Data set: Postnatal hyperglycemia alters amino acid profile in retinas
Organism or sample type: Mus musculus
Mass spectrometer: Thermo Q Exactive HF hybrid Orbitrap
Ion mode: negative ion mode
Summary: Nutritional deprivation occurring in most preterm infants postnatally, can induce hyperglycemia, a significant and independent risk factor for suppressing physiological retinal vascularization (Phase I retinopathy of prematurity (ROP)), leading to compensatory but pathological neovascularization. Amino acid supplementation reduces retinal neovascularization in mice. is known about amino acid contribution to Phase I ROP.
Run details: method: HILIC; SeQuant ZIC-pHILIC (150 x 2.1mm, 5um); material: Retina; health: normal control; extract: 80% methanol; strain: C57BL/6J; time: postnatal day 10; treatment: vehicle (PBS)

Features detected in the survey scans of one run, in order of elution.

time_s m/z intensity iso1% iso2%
750 166.9563 2.8e4 - -
750 228.9312 2.3e4 - -
750 163.9988 1.6e4 - -
751 152.9793 7.8e4 - -
751 382.9953 5.7e4 - -
751 192.9720 3.3e4 - -
751 213.0008 2.6e4 - -
751 293.0122 2.4e4 - -
751 94.9918 2.0e4 - -
752 191.0668 3.2e4 - -
752 94.9963 3.1e4 - -
752 423.0392 1.6e4 - -
754 107.9329 6.2e4 - -
754 129.0442 1.9e4 - -
754 255.0593 1.7e4 - -
755 99.0075 1.5e5 4 3
755 167.9961 1.3e5 - -
755 201.9853 6.2e4 - -
755 190.9707 3.4e4 - -
755 316.0338 3.1e4 - -
755 267.9577 2.4e4 - -
755 128.9914 2.0e4 - -
755 337.0409 1.8e4 - -
756 208.0454 3.9e4 - -
756 324.9944 2.8e4 - -
756 231.0268 2.3e4 - -
756 354.0204 2.2e4 - -
756 130.9974 2.1e4 - -
756 261.0158 1.7e4 - -
756 346.9763 1.7e4 - -
758 223.9934 6.5e4 - -
758 275.1246 4.8e4 - -
758 195.9684 2.7e4 - -
758 466.0135 2.2e4 - -
758 385.0621 2.0e4 - -
758 290.0991 1.6e4 - -
759 217.9883 8.3e4 - -
759 444.0316 7.0e4 - -
759 340.9971 4.5e4 - -
759 93.0177 3.7e4 - -
759 83.0126 3.5e4 - -
759 367.0514 3.3e4 - -
759 350.0490 2.9e4 - -
759 147.0612 2.6e4 - -
759 135.0299 2.4e4 - -
759 161.0080 2.3e4 - -
759 332.0384 2.1e4 - -
759 585.0513 1.8e4 - -
761 140.0398 1.3e5 - -
761 422.0496 5.1e4 - -
761 191.0653 2.8e4 - -
761 173.0670 2.4e4 - -
762 391.0324 7.7e4 - -
762 370.0304 2.8e4 - -
762 421.1224 2.3e4 - -
762 542.0090 2.0e4 - -
762 661.0461 1.9e4 - -
762 180.0033 1.8e4 - -
763 96.9508 1.0e5 - -
763 280.1033 9.6e4 15 -
763 409.0426 7.7e4 13 -
763 141.0076 5.8e4 - -
763 297.9550 5.5e4 - -
763 427.0530 4.8e4 - -
763 421.0385 3.6e4 - -
763 520.0263 2.6e4 - -
763 408.0462 2.0e4 - -
763 407.0273 1.8e4 - -
765 96.9853 1.5e5 - -
765 379.0074 9.2e4 - -
765 107.0351 6.6e4 - -
765 618.0035 3.2e4 - -
765 439.0491 2.9e4 - -
765 498.9662 2.7e4 - -
765 759.0231 2.7e4 - -
765 366.9735 2.6e4 - -
765 222.8638 1.9e4 - -
765 145.0505 1.9e4 - -
765 82.0398 1.6e4 - -
765 330.9523 1.6e4 - -
765 857.0007 1.6e4 - -
765 276.0830 1.6e4 - -
766 259.9701 1.0e5 - -
766 78.9703 8.3e4 - -
766 357.9472 6.6e4 - -
766 476.9844 3.4e4 - -
766 715.9809 3.3e4 - -
766 337.0108 3.1e4 - -
766 378.0802 2.7e4 - -
766 240.0177 2.6e4 - -
766 384.9843 1.8e4 - -
767 261.0281 1.3e5 - -
767 219.9773 9.7e4 - -
767 298.0233 7.3e4 - -
767 574.9617 3.8e4 - -
767 455.9240 3.3e4 - -
767 813.9585 2.9e4 - -
767 377.9211 2.4e4 - -
767 323.0475 2.0e4 - -
769 139.9811 1.2e5 - -
769 78.9453 7.7e4 - -
769 770.9163 3.7e4 - -
769 170.9957 2.6e4 - -
769 694.9204 2.1e4 - -
769 721.9277 2.0e4 - -
769 553.9011 1.9e4 - -
769 245.0061 1.8e4 - -
769 792.8976 1.6e4 - -
770 140.0396 6.9e4 - -
770 80.9620 4.7e4 - -
770 672.9390 4.7e4 - -
770 404.9836 2.8e4 - -
770 424.9654 2.5e4 - -
770 911.9349 1.7e4 - -
771 531.9192 1.0e5 - -
771 433.9421 9.8e4 - -
771 420.0209 4.7e4 - -
771 386.9733 4.5e4 - -
771 555.8649 2.9e4 - -
771 219.0614 2.7e4 - -
771 457.8879 1.9e4 - -
773 118.9503 1.0e5 - -
773 158.9241 8.5e4 - -
773 180.9509 6.5e4 - -
773 629.8964 6.0e4 - -
773 152.9259 5.2e4 - -
773 243.0230 4.9e4 - -
773 336.9931 4.6e4 - -
773 163.0236 4.2e4 - -
773 727.8735 3.6e4 - -
773 198.9169 3.5e4 - -
773 241.0117 2.8e4 - -
773 651.8787 2.7e4 - -
773 749.8552 2.1e4 - -
773 185.9011 1.9e4 - -
774 488.8769 1.5e5 - -
774 356.9990 1.1e5 - -
774 610.7997 1.0e5 - -
774 232.8927 1.8e4 - -
774 308.0569 1.7e4 - -
774 221.9834 1.7e4 - -
774 392.9043 1.6e4 - -
776 194.8969 1.0e5 - -
776 78.9449 7.1e4 - -
776 432.8560 5.8e4 - -
776 586.8543 5.1e4 - -
776 176.9769 2.8e4 - -
777 194.9939 9.6e4 - -
777 92.0242 3.1e4 - -
778 96.9341 2.4e4 - -
778 193.0343 1.8e4 - -
780 217.0550 1.2e5 17 -
780 78.9705 6.9e4 - -
780 114.9806 2.8e4 - -
780 261.0375 2.2e4 - -
780 194.8676 1.9e4 - -
781 136.9609 6.5e4 - -
781 262.0023 3.5e4 - -
781 222.8601 3.3e4 - -
781 351.0371 2.4e4 - -
781 221.9460 2.2e4 - -
781 632.7819 2.0e4 - -
781 124.0005 1.8e4 - -
781 530.1722 1.7e4 - -
781 431.0354 1.7e4 - -
781 706.8128 1.6e4 - -
782 274.0249 9.0e4 - -
782 267.0353 4.4e4 - -
782 534.8047 4.1e4 - -
782 101.0596 3.2e4 - -
782 533.0957 2.8e4 - -
782 436.8275 2.0e4 - -
782 186.9990 1.7e4 - -
782 226.2688 1.5e4 - -
784 238.9763 1.5e5 - -
784 266.9671 1.2e5 - -
784 72.9919 7.9e4 - -
784 510.8589 7.4e4 - -
784 237.9801 4.1e4 - -
784 154.9949 3.6e4 - -
784 608.8360 3.5e4 - -
784 222.8625 3.0e4 - -
784 328.9676 2.6e4 - -
784 227.2008 1.6e4 - -
785 308.9915 2.3e4 - -
785 89.0078 1.8e4 - -
785 353.5434 1.7e4 - -
785 730.7587 1.7e4 - -
785 89.0383 1.7e4 - -
785 461.7671 1.6e4 - -
785 133.8866 1.5e4 - -
786 252.9725 3.9e4 - -
786 303.0119 2.2e4 - -
786 364.9442 2.0e4 - -
786 290.9811 1.7e4 - -
786 133.4354 1.6e4 - -
788 349.0215 2.9e4 - -
788 225.9842 2.9e4 - -
788 255.0746 2.3e4 - -
788 350.9494 1.8e4 - -
